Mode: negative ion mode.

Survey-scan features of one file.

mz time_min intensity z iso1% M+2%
274.959 0.71 2.1e2 - - -
386.943 0.71 1.9e2 1 40 51
402.918 0.71 1.8e2 1 42 43
502.923 0.71 1.8e2 - - -
273.963 0.71 1.7e2 - - -
518.894 0.71 1.0e2 - - -
630.876 0.71 7.7e1 - - -
272.959 0.72 5.3e2 - - -
114.988 0.72 2.7e2 - - -
288.940 0.72 2.7e2 1 19 -
174.957 0.72 1.6e2 - - -
501.921 0.72 1.3e2 - - -
614.902 0.72 6.7e1 - - -
617.892 0.72 5.7e1 - - -
631.878 0.72 5.4e1 - - -
115.991 0.72 5.2e1 - - -
500.919 0.73 2.1e2 - - -
632.878 0.73 5.5e1 - - -
116.989 0.73 5.4e1 - - -
646.860 0.73 4.8e1 - - -
158.978 0.76 5.7e2 1 19 17
242.941 0.76 5.6e2 - - -
410.865 0.76 3.5e2 - - -
412.863 0.76 1.4e2 - - -
145.932 0.76 7.8e1 - - -
215.045 0.77 2.2e2 - - -
145.098 0.77 4.9e1 - - -
296.882 0.78 1.3e3 - - -
380.844 0.78 1.1e3 - - -
548.767 0.78 9.5e2 - - -
464.805 0.78 8.7e2 - - -
632.730 0.78 7.3e2 - - -
800.653 0.78 6.3e2 - - -
716.691 0.78 6.1e2 - - -
802.657 0.78 5.0e2 - - -
212.922 0.78 4.5e2 - - -
718.691 0.78 4.4e2 - - -
884.615 0.78 4.4e2 - - -
550.770 0.78 4.3e2 - - -
634.728 0.78 4.2e2 - - -
466.806 0.78 3.6e2 - - -
382.845 0.78 3.4e2 - - -
968.577 0.78 3.2e2 - - -
298.885 0.78 3.1e2 - - -
1052.540 0.78 3.1e2 - - -
1136.501 0.78 2.3e2 - - -
382.970 0.78 1.5e2 - - -
1221.466 0.78 1.2e2 - - -
297.889 0.78 9.0e1 - - -
214.920 0.78 7.5e1 - - -
130.959 0.79 2.3e2 - - -
1396.373 0.79 1.3e2 - - -
112.987 0.79 1.2e2 - - -
128.958 0.79 2.3e3 - - -
638.689 0.79 5.5e2 - - -
722.648 0.79 5.4e2 - - -
892.576 0.79 4.5e2 - - -
724.652 0.79 3.8e2 - - -
560.689 0.80 3.5e2 - - -
814.577 0.80 2.8e2 - - -
472.765 0.80 2.5e2 - - -
850.749 0.80 1.4e2 - - -
424.991 0.80 1.3e2 - - -
1204.504 0.80 5.1e1 - - -
257.067 0.81 4.9e2 - - -
131.082 0.81 3.3e2 - - -
598.873 0.81 1.7e2 - - -
341.030 0.81 1.2e2 - - -
173.103 0.82 1.0e3 - - -
131.046 0.83 7.7e2 - - -
127.051 0.84 2.3e2 - - -
524.702 0.84 8.0e1 - - -
194.944 0.85 5.0e2 - - -
333.062 0.85 4.4e2 - - -
504.759 0.85 3.9e2 - - -
350.824 0.85 1.8e2 - - -
678.647 0.85 1.6e2 - - -
466.809 0.85 1.6e2 - - -
128.036 0.85 1.3e2 - - -
486.758 0.85 1.2e2 - - -
738.669 0.85 1.1e2 - - -
406.776 0.85 7.7e1 - - -
195.051 0.85 2.1e2 - - -
159.967 0.85 1.9e2 - - -
209.043 0.85 1.8e2 - - -
259.026 0.85 1.5e2 - - -
330.880 0.85 1.3e2 - - -
165.042 0.85 8.3e1 - - -
370.825 0.85 7.7e1 - - -
394.956 0.85 7.1e1 - - -
516.909 0.85 7.1e1 - - -
176.936 0.85 7.0e1 - - -
652.842 0.85 5.6e1 - - -
107.994 0.89 5.4e1 - - -
603.005 0.90 1.2e2 - - -
309.065 0.90 9.5e1 - - -
513.124 0.90 1.1e2 - - -
316.741 0.91 3.4e2 - - -
135.029 0.91 1.1e2 - - -
565.049 0.92 7.3e2 1 21 6
318.739 0.92 1.6e2 - - -
700.978 0.92 1.0e2 - - -
126.907 0.93 9.0e1 - - -
549.059 0.93 5.6e1 - - -
232.889 0.94 3.1e2 - - -
606.077 0.94 1.5e2 1 27 -
710.942 0.94 1.2e2 - - -
1053.049 0.94 8.4e1 - - -
439.077 0.95 3.7e3 - - -
404.105 0.95 9.1e2 - - -
440.088 0.95 6.1e2 - - -
1161.273 0.95 5.7e2 1 46 27
377.084 0.95 5.6e2 - - -
819.150 0.95 4.8e2 1 28 20
683.225 0.95 4.4e2 1 34 -
575.015 0.95 4.2e2 - - -
917.131 0.95 3.2e2 - - -
441.082 0.95 2.9e2 - - -
606.071 0.95 1.3e2 1 32 -
919.126 0.95 8.7e1 - - -
649.183 0.95 5.7e1 - - -
577.005 0.95 5.1e1 - - -
422.022 0.96 2.2e3 - - -
601.132 0.96 1.4e3 - - -
566.156 0.96 7.2e2 1 23 -
376.039 0.96 5.6e2 - - -
423.032 0.96 4.1e2 - - -
503.163 0.96 4.0e2 - - -
424.028 0.96 4.0e2 - - -
209.066 0.96 3.6e2 - - -
242.079 0.96 2.9e2 - - -
342.115 0.96 2.6e2 1 25 -
179.058 0.96 2.0e2 - - -
379.089 0.96 1.9e2 - - -
737.074 0.96 1.5e2 - - -
1004.226 0.96 1.4e2 - - -
760.074 0.96 1.3e2 - - -
194.932 0.96 1.3e2 - - -
491.993 0.96 1.2e2 - - -
175.025 0.96 1.1e2 - - -
879.193 0.96 9.8e1 1 73 -
224.070 0.96 8.9e1 - - -
166.976 0.96 7.3e1 - - -
113.033 0.96 6.7e1 - - -
603.145 0.96 1.3e2 - - -
643.181 0.96 1.2e2 - - -
323.032 0.96 8.9e1 - - -
189.006 0.96 6.9e1 - - -
535.039 0.96 6.7e1 - - -
142.999 0.96 5.1e1 - - -
477.032 0.97 6.6e1 - - -
360.723 0.98 5.1e1 - - -
133.014 0.99 2.6e2 1 7 -
115.003 0.99 1.6e2 - - -
566.056 1.00 1.1e2 - - -
491.998 1.01 5.2e1 - - -
603.000 1.01 6.9e1 - - -
422.024 1.28 1.2e3 1 18 19
337.079 1.34 1.9e2 - - -
338.074 1.34 5.9e1 - - -
344.036 1.40 1.0e2 - - -
288.071 1.41 5.6e1 - - -
306.078 1.42 5.0e2 - - -
272.091 1.42 1.5e2 - - -
210.088 1.42 5.5e1 - - -
288.066 1.42 5.0e1 - - -
128.036 1.43 5.2e1 - - -
254.080 1.44 8.8e1 - - -
705.057 1.44 4.8e1 - - -
703.071 1.45 1.3e2 - - -
666.083 1.45 1.2e2 1 68 27
143.047 1.45 5.7e1 - - -
665.113 1.46 1.2e2 - - -
457.967 1.47 8.1e1 - - -
815.989 1.48 6.7e1 - - -
357.990 1.49 3.4e3 - - -
1024.150 1.49 1.2e3 1 42 36
718.046 1.49 1.8e2 - - -
1028.145 1.49 8.0e1 - - -
1421.138 1.49 7.3e1 - - -
456.951 1.50 1.3e2 - - -
540.062 1.53 1.2e2 - - -
1380.192 1.53 5.6e1 - - -
870.954 1.53 4.8e1 - - -
771.969 1.54 1.5e2 - - -
1021.144 1.54 1.5e2 1 35 -
767.978 1.57 7.4e1 - - -
357.537 1.58 6.7e1 - - -
755.019 1.59 1.3e3 1 27 30
759.017 1.60 8.1e1 - - -
428.959 1.60 6.2e1 - - -
868.946 1.61 9.5e1 - - -
870.953 1.61 5.3e1 1 38 -
758.023 1.62 1.1e2 - - -
607.914 1.62 6.5e1 - - -
345.912 1.62 5.6e1 - - -
769.975 1.63 1.0e3 - - -
741.028 1.63 3.0e2 - - -
361.046 1.63 2.2e2 - - -
508.909 1.64 5.3e1 1 37 -
179.997 1.64 4.9e1 - - -
690.020 1.65 2.5e2 - - -
739.045 1.65 2.3e2 - - -
362.033 1.65 9.5e1 - - -
743.027 1.65 7.9e1 - - -
850.948 1.65 5.7e1 - - -
1130.022 1.66 7.2e2 - - -
1129.016 1.66 4.2e2 - - -
1100.070 1.66 8.3e1 - - -
767.984 1.66 7.9e1 - - -
867.943 1.66 7.7e1 - - -
849.936 1.66 6.3e1 - - -
227.026 1.66 6.0e1 - - -
360.016 1.67 1.9e3 - - -
717.063 1.67 5.4e2 1 26 26
437.987 1.67 5.2e2 1 15 20
771.975 1.67 2.6e2 1 50 20
797.019 1.67 9.8e1 - - -
274.991 1.67 1.8e2 - - -
116.018 1.67 1.7e2 - - -
290.991 1.67 8.9e1 - - -
691.017 1.67 7.2e1 - - -
359.020 1.68 2.1e3 - - -
358.599 1.68 9.4e2 - - -
358.474 1.68 8.8e2 - - -
1131.022 1.68 4.1e2 1 110 -
259.015 1.68 2.9e2 1 12 -
1134.022 1.68 2.0e2 - - -
274.994 1.68 1.9e2 - - -
358.320 1.68 1.4e2 - - -
637.105 1.68 1.2e2 1 31 -
742.028 1.68 7.7e1 - - -
1136.026 1.68 6.9e1 - - -
195.975 1.68 5.6e1 - - -
180.000 1.68 5.4e1 - - -
692.024 1.68 5.3e1 - - -
770.979 1.69 3.0e2 - - -
161.987 1.69 2.0e2 - - -
1135.008 1.69 7.4e1 - - -
869.939 1.69 4.8e1 - - -
241.003 1.70 8.5e1 - - -
195.035 1.70 7.6e1 - - -
773.975 1.70 5.8e1 - - -
520.080 1.70 4.6e1 - - -
248.849 1.71 1.0e2 - - -
740.050 1.71 7.6e1 - - -
692.013 1.71 5.8e1 - - -
774.978 1.71 5.6e1 - - -
278.071 1.71 4.9e1 - - -
345.916 1.72 4.6e1 - - -
526.953 1.73 1.8e2 1 45 -
1207.377 1.86 6.0e1 - - -
763.218 1.87 1.3e2 1 30 -
359.024 1.88 1.2e2 - - -
360.023 1.88 9.0e1 - - -
762.022 1.88 6.2e1 - - -
611.141 1.89 2.3e3 1 29 16
665.064 1.89 2.8e2 1 36 -
664.058 1.89 2.7e2 - - -
709.114 1.89 1.0e2 - - -
649.102 1.89 9.6e1 - - -
427.145 1.89 8.6e1 - - -
970.186 1.89 7.2e1 - - -
762.031 1.89 4.6e1 - - -
180.069 1.89 5.2e1 - - -
711.090 1.89 4.9e1 - - -
513.149 1.90 1.8e2 1 25 -
1339.418 1.90 7.2e1 1 59 -
344.042 1.90 5.1e1 - - -
326.111 1.92 5.2e1 - - -
515.166 1.97 1.3e2 - - -
763.219 1.98 1.2e2 - - -
1059.332 2.00 5.0e1 1 31 -
450.060 2.01 5.2e1 - - -
647.209 2.02 1.1e2 - - -
645.188 2.11 1.2e2 - - -
1323.434 2.12 6.2e1 - - -
340.126 2.19 7.9e1 - - -
500.148 2.23 8.1e1 - - -
362.033 2.27 7.7e1 - - -
509.054 2.27 4.8e1 1 37 -
358.028 2.28 8.1e1 - - -
373.047 2.30 5.1e2 - - -
374.042 2.30 4.5e2 - - -
470.966 2.30 1.0e2 - - -
536.116 2.32 3.5e2 - - -
538.118 2.32 5.5e1 - - -
147.066 2.33 8.3e1 - - -
137.010 2.37 4.7e1 - - -
464.074 2.39 2.9e2 - - -
224.057 2.41 1.9e2 - - -
509.057 2.43 5.9e1 - - -
341.098 2.44 7.8e1 - - -
208.065 2.44 7.5e1 - - -
303.073 2.47 2.1e2 - - -
401.991 2.47 7.0e1 - - -
432.003 2.54 7.6e1 - - -
164.073 2.56 5.8e1 - - -
341.089 2.57 4.8e1 - - -
407.036 2.59 6.5e2 - - -
408.030 2.59 6.5e2 1 15 9
422.028 2.59 4.1e2 - - -
463.053 2.59 1.3e2 - - -
479.044 2.59 1.1e2 - - -
424.022 2.59 7.5e1 - - -
504.951 2.60 9.6e1 - - -
382.103 2.66 9.0e1 - - -
315.072 2.66 1.6e2 - - -
374.058 2.68 6.3e2 - - -
375.067 2.68 1.2e2 - - -
322.097 2.69 8.7e1 - - -
461.129 2.71 8.7e1 - - -
138.056 2.77 7.9e1 - - -
572.082 2.84 8.2e1 - - -
478.082 2.87 2.0e3 - - -
479.091 2.87 4.8e2 - - -
480.087 2.87 4.3e2 - - -
577.007 2.87 8.6e1 - - -
197.045 2.87 5.9e1 - - -
353.099 2.88 5.7e1 - - -
446.081 2.90 6.7e1 - - -
385.114 2.92 7.5e1 1 18 -
593.173 2.92 7.3e1 - - -
727.195 2.98 4.0e2 1 34 -
386.061 2.98 2.2e2 1 21 -
306.081 3.13 5.5e1 - - -
508.099 3.15 2.6e2 - - -
323.133 3.16 5.7e2 - - -
324.141 3.16 1.0e2 - - -
384.986 3.20 1.1e2 - - -
285.054 3.21 1.2e3 - - -
286.067 3.21 2.3e2 - - -
153.019 3.21 1.0e2 - - -
152.013 3.21 8.2e1 - - -
371.099 3.22 3.7e2 1 22 -
161.080 3.22 1.4e2 - - -
191.035 3.22 6.5e1 - - -
137.019 3.23 1.2e2 - - -
551.177 3.31 2.2e2 - - -
343.069 3.31 1.3e2 - - -
209.045 3.37 1.7e2 - - -
591.023 3.38 3.7e2 1 35 -
1038.129 3.38 3.6e2 1 42 -
1533.251 3.38 5.9e1 1 104 -
493.091 3.39 3.5e3 - - -
494.098 3.39 3.4e3 1 12 7
985.219 3.39 4.0e2 - - -
371.097 3.39 2.6e2 1 19 -
987.211 3.39 1.8e2 1 34 -
492.625 3.39 1.5e2 - - -
940.171 3.40 3.9e2 1 44 -
428.107 3.40 3.9e2 1 24 -
993.078 3.40 2.3e2 1 47 -
572.063 3.40 2.0e2 1 22 -
962.144 3.40 9.1e1 - - -
917.120 3.40 8.2e1 - - -
860.206 3.40 7.5e1 - - -
1486.175 3.40 5.8e1 - - -
116.928 3.40 5.3e1 - - -
248.850 3.40 5.1e1 - - -
388.075 3.41 2.7e2 - - -
450.056 3.41 2.6e2 - - -
816.166 3.41 6.6e1 - - -
463.055 3.41 5.3e1 - - -
448.053 3.42 1.9e3 - - -
449.044 3.42 1.3e3 - - -
479.047 3.42 1.9e2 1 28 -
545.979 3.42 1.6e2 - - -
948.029 3.42 1.6e2 1 42 -
451.054 3.42 2.4e2 1 22 -
481.060 3.42 4.6e1 - - -
223.059 3.44 8.2e2 - - -
385.115 3.44 3.1e2 1 22 -
137.021 3.44 1.9e2 - - -
224.067 3.44 1.1e2 - - -
537.201 3.44 7.9e1 - - -
208.038 3.44 7.2e1 - - -
388.073 3.53 5.3e2 1 17 13
523.074 3.53 6.2e1 - - -
446.118 3.55 1.8e2 - - -
755.203 3.56 1.6e2 - - -
455.100 3.58 4.8e1 - - -
648.196 3.58 4.7e1 - - -
315.033 3.64 6.1e1 - - -
371.100 3.68 1.3e2 - - -
683.247 3.68 7.1e1 - - -
521.202 3.69 7.5e1 - - -
351.124 3.72 7.2e1 - - -
223.061 3.74 1.9e2 - - -
385.115 3.74 1.1e2 1 20 -
839.130 3.74 7.1e1 - - -
739.206 3.75 1.4e3 1 38 11
508.100 3.75 2.8e2 1 23 19
501.127 3.75 1.0e2 - - -
1133.318 3.75 1.2e2 - - -
444.002 3.76 1.1e2 - - -
371.100 3.81 6.1e1 - - -
811.300 3.81 7.7e1 - - -
396.170 3.83 5.5e1 - - -
528.029 3.83 5.5e1 - - -
